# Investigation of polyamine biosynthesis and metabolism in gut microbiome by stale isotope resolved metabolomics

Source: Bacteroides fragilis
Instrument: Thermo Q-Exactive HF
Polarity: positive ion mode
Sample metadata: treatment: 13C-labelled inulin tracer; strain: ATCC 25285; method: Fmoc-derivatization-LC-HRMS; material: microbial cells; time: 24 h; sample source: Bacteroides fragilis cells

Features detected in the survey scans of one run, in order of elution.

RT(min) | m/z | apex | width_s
4.29 | 216.0813 | 3.1e6 | 20
4.29 | 82.5377 | 2.0e6 | 7
4.29 | 244.0762 | 1.8e6 | 20
4.29 | 98.5125 | 1.7e6 | 52
4.29 | 88.0237 | 9.1e5 | 14
4.29 | 713.4219 | 8.3e5 | 8
4.31 | 199.1443 | 7.6e5 | 14
4.35 | 166.0864 | 1.5e6 | 14
4.35 | 356.7107 | 8.9e5 | 9
4.36 | 312.1500 | 4.9e6 | 35
4.36 | 175.0812 | 2.4e6 | 35
4.36 | 186.5891 | 1.2e6 | 26
4.36 | 317.1291 | 9.7e5 | 36
4.40 | 79.0185 | 1.5e6 | 124
4.40 | 309.1819 | 1.3e6 | 8
4.40 | 336.1232 | 8.0e5 | 28
4.41 | 130.1592 | 1.9e6 | 63
4.44 | 82.5377 | 2.2e6 | 13
4.47 | 277.1185 | 2.2e6 | 11
4.48 | 88.0237 | 8.8e5 | 6
4.55 | 113.9640 | 1.1e6 | 11
4.55 | 88.0237 | 8.3e5 | 8
4.56 | 184.0865 | 1.7e6 | 33
4.58 | 265.0973 | 3.1e6 | 10
4.59 | 261.1492 | 9.7e5 | 10
4.63 | 101.0795 | 1.6e6 | 22
4.63 | 204.1232 | 1.4e6 | 12
4.64 | 316.1293 | 1.3e6 | 10
4.67 | 90.5264 | 7.3e6 | 62
4.68 | 190.0864 | 1.6e6 | 14
4.68 | 312.1650 | 9.0e5 | 13
4.73 | 130.0653 | 1.0e6 | 51
4.74 | 132.5310 | 2.3e6 | 10
4.74 | 177.0225 | 1.0e6 | 19
4.74 | 429.2361 | 8.0e5 | 8
4.76 | 223.0280 | 7.6e5 | 14
4.77 | 222.0707 | 2.4e6 | 14
4.77 | 255.0445 | 9.9e5 | 16
4.77 | 186.0440 | 8.5e5 | 9
4.78 | 278.0606 | 3.0e6 | 15
4.78 | 227.0496 | 2.9e6 | 16
4.78 | 82.5377 | 2.1e6 | 7
4.78 | 251.0229 | 1.6e6 | 17
4.78 | 246.0440 | 1.5e6 | 12
4.78 | 209.0390 | 1.3e6 | 17
4.78 | 199.0547 | 1.2e6 | 15
4.78 | 530.2977 | 1.1e6 | 10
4.79 | 132.5310 | 2.7e6 | 3
4.79 | 375.1021 | 8.9e5 | 7
4.80 | 144.0389 | 8.5e5 | 4
4.81 | 250.0656 | 3.1e6 | 14
4.81 | 120.0811 | 2.3e6 | 50
4.81 | 208.0970 | 1.5e6 | 11
4.82 | 141.5362 | 9.3e5 | 13
4.86 | 311.1391 | 1.6e6 | 11
4.90 | 109.1016 | 1.9e6 | 10
4.91 | 88.0237 | 9.9e5 | 2
4.91 | 323.1183 | 8.4e5 | 12
4.92 | 346.1344 | 6.9e6 | 13
4.92 | 171.5600 | 6.5e6 | 27
4.92 | 183.0681 | 3.8e6 | 17
4.92 | 82.5377 | 2.4e6 | 13
4.92 | 218.2117 | 2.0e6 | 9
4.92 | 329.0811 | 1.6e6 | 11
4.92 | 351.1133 | 1.3e6 | 11
4.92 | 228.2324 | 1.2e6 | 11
4.93 | 264.1022 | 1.4e6 | 8
4.93 | 160.0520 | 1.3e6 | 11
4.94 | 356.1916 | 2.5e6 | 13
4.94 | 180.5653 | 1.1e6 | 10
4.96 | 300.2780 | 1.4e6 | 10
4.97 | 384.2231 | 1.3e6 | 11
4.97 | 200.5211 | 7.9e5 | 10
4.98 | 238.1076 | 2.1e6 | 11
5.00 | 113.9640 | 1.2e6 | 19
5.01 | 206.0814 | 3.6e6 | 11
5.04 | 106.9924 | 1.8e6 | 70
5.04 | 159.0064 | 1.6e6 | 372
5.05 | 109.1016 | 2.9e6 | 14
5.06 | 262.2378 | 8.4e5 | 9
5.10 | 284.1396 | 4.2e6 | 13
5.10 | 314.1656 | 2.0e6 | 16
5.12 | 176.0890 | 8.6e5 | 11
5.13 | 214.1632 | 2.5e6 | 15
5.15 | 355.1963 | 8.1e5 | 13
5.16 | 102.0343 | 2.5e6 | 4
5.16 | 135.0806 | 1.9e6 | 13
5.16 | 299.1492 | 1.6e6 | 12
5.16 | 98.5125 | 1.5e6 | 7
5.16 | 165.0759 | 1.2e6 | 13
5.16 | 113.9640 | 1.1e6 | 8
5.16 | 344.2069 | 7.9e5 | 12
5.16 | 369.1128 | 7.9e5 | 11
5.16 | 321.1311 | 7.6e5 | 10
5.17 | 400.2179 | 5.3e6 | 10
5.17 | 130.1592 | 1.7e6 | 29
5.17 | 428.2493 | 1.6e6 | 10
5.17 | 178.0570 | 1.1e6 | 11
5.17 | 88.0237 | 1.1e6 | 9
5.19 | 118.0866 | 1.5e6 | 58
5.21 | 88.0237 | 9.1e5 | 6
5.24 | 214.0656 | 4.1e6 | 21
5.24 | 445.2462 | 1.8e6 | 18
5.24 | 574.2866 | 1.5e6 | 15
5.24 | 186.0707 | 1.2e6 | 21
5.24 | 197.1287 | 9.3e5 | 30
5.24 | 378.2383 | 8.3e5 | 10
5.24 | 232.0762 | 7.9e5 | 22
5.25 | 204.0813 | 1.0e6 | 20
5.29 | 82.5377 | 2.4e6 | 5
5.29 | 98.5125 | 1.8e6 | 8
5.32 | 88.0237 | 8.4e5 | 3
5.33 | 243.0879 | 1.6e6 | 11
5.35 | 444.2442 | 6.3e6 | 11
5.35 | 472.2755 | 1.6e6 | 11
5.35 | 449.1994 | 8.2e5 | 10
5.37 | 399.2229 | 1.1e6 | 13
5.37 | 118.0655 | 8.4e5 | 22
5.40 | 146.0602 | 4.2e6 | 16
5.42 | 271.0602 | 8.6e5 | 12
5.43 | 247.1443 | 3.2e6 | 12
5.45 | 82.5377 | 2.7e6 | 10
5.45 | 94.0456 | 1.3e6 | 13
5.46 | 101.0795 | 1.7e6 | 41
5.46 | 97.9918 | 1.2e6 | 76
5.50 | 222.1126 | 1.6e6 | 13
5.50 | 516.3018 | 1.0e6 | 13
5.50 | 127.9894 | 8.2e5 | 162
5.51 | 488.2704 | 5.8e6 | 17
5.51 | 471.2439 | 7.9e5 | 11
5.52 | 82.5377 | 2.1e6 | 2
5.52 | 493.2259 | 8.0e5 | 12
5.53 | 88.0237 | 1.4e6 | 13
5.54 | 339.1704 | 9.0e5 | 10
5.56 | 321.1598 | 7.9e5 | 11
5.58 | 488.2295 | 1.4e6 | 13
5.58 | 397.1873 | 1.2e6 | 8
5.58 | 346.1553 | 8.6e5 | 8
5.59 | 178.0791 | 1.6e6 | 10
5.59 | 376.1869 | 1.2e6 | 22
5.59 | 449.1822 | 1.1e6 | 9
5.59 | 267.0638 | 1.0e6 | 21
5.60 | 220.0550 | 4.5e6 | 22
5.60 | 88.0237 | 1.3e6 | 8
5.60 | 533.3000 | 1.2e6 | 13
5.60 | 316.0429 | 8.0e5 | 16
5.60 | 537.2520 | 8.0e5 | 8
5.60 | 239.0689 | 7.6e5 | 20
5.60 | 560.3275 | 7.6e5 | 11
5.61 | 79.0185 | 2.6e6 | 13
5.61 | 515.2702 | 8.0e5 | 11
5.61 | 221.0121 | 7.8e5 | 15
5.62 | 98.5125 | 1.9e6 | 22
5.62 | 94.0456 | 1.3e6 | 7
5.63 | 266.0605 | 8.0e6 | 20
5.63 | 238.0655 | 5.9e6 | 21
5.63 | 82.5377 | 2.8e6 | 17
5.63 | 289.0764 | 2.2e6 | 18
5.63 | 379.1238 | 1.1e6 | 7
5.63 | 261.0816 | 8.3e5 | 9
5.63 | 275.0704 | 8.2e5 | 11
5.64 | 532.2965 | 4.7e6 | 13
5.64 | 356.1074 | 4.3e6 | 10
5.66 | 91.0548 | 2.3e6 | 13
5.66 | 234.0439 | 1.6e6 | 12
5.66 | 257.0598 | 1.1e6 | 14
5.66 | 144.0809 | 1.0e6 | 16
5.67 | 300.1709 | 1.9e6 | 15
5.68 | 162.0914 | 1.2e6 | 13
5.69 | 410.2438 | 1.1e6 | 14
5.69 | 602.2644 | 8.1e5 | 13
5.73 | 349.1912 | 8.0e6 | 12
5.73 | 102.0135 | 7.7e6 | 4
5.73 | 451.1978 | 2.4e6 | 12
5.74 | 576.3229 | 2.6e6 | 17
5.76 | 323.1756 | 8.4e5 | 9
5.78 | 342.2640 | 2.4e6 | 12
5.78 | 98.5125 | 2.1e6 | 14
5.78 | 367.2018 | 1.2e6 | 10
5.79 | 326.1764 | 1.4e6 | 10
5.79 | 351.2072 | 1.3e6 | 9
5.79 | 307.1442 | 9.4e5 | 9
5.80 | 176.0136 | 4.1e6 | 370
5.80 | 84.9603 | 2.2e6 | 17
5.81 | 278.1783 | 1.8e6 | 16
5.82 | 228.1789 | 1.4e6 | 22
5.83 | 82.5377 | 2.5e6 | 4
5.84 | 620.3490 | 1.7e6 | 10
5.86 | 102.0343 | 2.7e6 | 4
5.86 | 442.2057 | 2.2e6 | 10
5.86 | 355.2045 | 7.7e5 | 10
5.89 | 525.2533 | 1.4e6 | 10
5.89 | 328.1813 | 1.1e6 | 16
5.90 | 219.1745 | 7.7e6 | 14
5.90 | 441.2023 | 7.4e6 | 11
5.90 | 118.9842 | 1.1e6 | 154
5.90 | 185.5337 | 9.0e5 | 12
5.90 | 466.2339 | 8.1e5 | 15
5.91 | 452.1820 | 1.3e6 | 10
5.92 | 539.2519 | 2.4e6 | 11
